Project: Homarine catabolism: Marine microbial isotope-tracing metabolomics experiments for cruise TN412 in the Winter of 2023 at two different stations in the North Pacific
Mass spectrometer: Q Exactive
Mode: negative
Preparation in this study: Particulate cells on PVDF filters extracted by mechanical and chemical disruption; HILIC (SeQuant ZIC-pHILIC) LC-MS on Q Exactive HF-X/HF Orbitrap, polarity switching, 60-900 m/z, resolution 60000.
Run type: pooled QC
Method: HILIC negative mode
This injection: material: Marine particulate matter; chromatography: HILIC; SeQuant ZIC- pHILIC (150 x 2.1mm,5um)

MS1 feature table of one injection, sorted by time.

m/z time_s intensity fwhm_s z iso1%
71.013 1040 5.5e4 21 - -
174.940 1040 5.2e4 21 - -
168.041 1041 5.0e4 39 - -
174.974 1043 4.8e4 101 - -
121.028 1046 1.0e5 46 - -
199.073 1047 5.9e4 44 - -
209.009 1048 2.1e5 9 - -
213.074 1048 1.3e5 19 - -
165.019 1048 1.1e5 9 - -
102.055 1048 5.7e4 32 - -
115.050 1048 5.4e4 34 - -
61.017 1050 2.6e5 7 - -
180.957 1051 1.8e5 197 - -
274.909 1051 6.2e4 21 - -
248.922 1052 5.2e4 19 - -
61.036 1054 8.5e4 48 - -
237.124 1054 5.1e4 21 - -
61.115 1055 1.7e5 41 - -
118.004 1055 4.9e4 19 - -
257.921 1056 5.1e4 13 - -
61.017 1059 2.6e5 6 - -
114.933 1059 1.1e5 13 - -
112.998 1059 5.7e4 22 - -
128.034 1059 5.4e4 23 - -
118.926 1059 5.3e4 12 - -
194.905 1060 1.8e5 14 - -
78.918 1060 4.8e4 22 - -
117.928 1061 2.5e5 13 - -
134.894 1062 1.1e5 10 - -
99.925 1062 1.0e5 15 - -
253.903 1063 5.7e4 24 - -
74.023 1064 2.4e5 32 - -
213.089 1064 6.4e4 13 - -
72.992 1065 6.7e4 20 - -
132.039 1066 5.0e4 17 - -
97.003 1067 5.8e4 29 - -
178.073 1067 4.9e4 14 - -
256.911 1069 4.8e4 10 - -
322.919 1070 4.8e4 32 - -
255.100 1072 6.1e4 18 - -
239.105 1072 5.6e4 22 - -
191.057 1073 1.0e5 15 - -
229.084 1073 6.3e4 29 - -
245.914 1073 4.8e4 9 - -
217.073 1074 5.7e4 13 - -
211.073 1074 5.7e4 28 - -
131.043 1074 5.5e4 9 - -
151.070 1074 5.5e4 13 - -
96.019 1074 5.4e4 21 - -
115.050 1074 5.1e4 16 - -
132.983 1077 4.1e5 148 - -
232.084 1077 6.7e4 24 - -
190.062 1077 4.8e4 10 - -
61.027 1078 8.6e4 37 - -
112.936 1080 3.3e5 12 - -
213.074 1080 1.4e5 11 - -
94.963 1082 5.1e4 112 - -
99.925 1084 5.5e4 19 - -
61.017 1085 5.5e5 7 - -
174.066 1085 1.5e5 18 - -
177.041 1085 8.0e4 46 - -
182.056 1085 6.0e4 45 - -
134.054 1085 4.9e4 24 - -
158.054 1085 4.9e4 8 - -
123.055 1086 5.0e5 82 1 6
61.017 1086 3.4e5 8 - -
133.040 1086 2.3e5 20 - -
108.056 1086 2.0e5 21 - -
173.082 1086 1.9e5 47 - -
135.030 1086 1.4e5 20 - -
123.019 1086 1.3e5 19 - -
120.019 1086 1.3e5 18 - -
183.067 1086 1.2e5 20 - -
158.046 1086 1.2e5 35 - -
156.056 1086 1.1e5 7 - -
158.035 1086 1.0e5 14 - -
95.060 1086 9.4e4 25 - -
211.912 1086 7.6e4 13 - -
203.057 1086 7.3e4 64 - -
199.073 1086 6.9e4 9 - -
232.084 1086 6.8e4 20 - -
241.084 1086 6.2e4 38 - -
218.068 1086 6.0e4 20 - -
96.044 1086 5.9e4 88 - -
139.062 1086 5.0e4 6 - -
212.235 1086 4.8e4 7 - -
118.040 1087 5.3e5 56 1 9
110.035 1087 4.0e5 8 - -
147.067 1087 3.8e5 36 - -
187.062 1087 2.2e5 40 - -
202.073 1087 2.0e5 28 - -
139.050 1087 1.6e5 34 - -
104.024 1087 1.4e5 7 - -
119.060 1087 1.4e5 34 - -
184.062 1087 1.3e5 8 - -
160.062 1087 1.3e5 10 - -
203.093 1087 1.1e5 33 - -
180.077 1087 8.7e4 6 - -
148.062 1087 7.1e4 42 - -
243.100 1087 6.8e4 20 - -
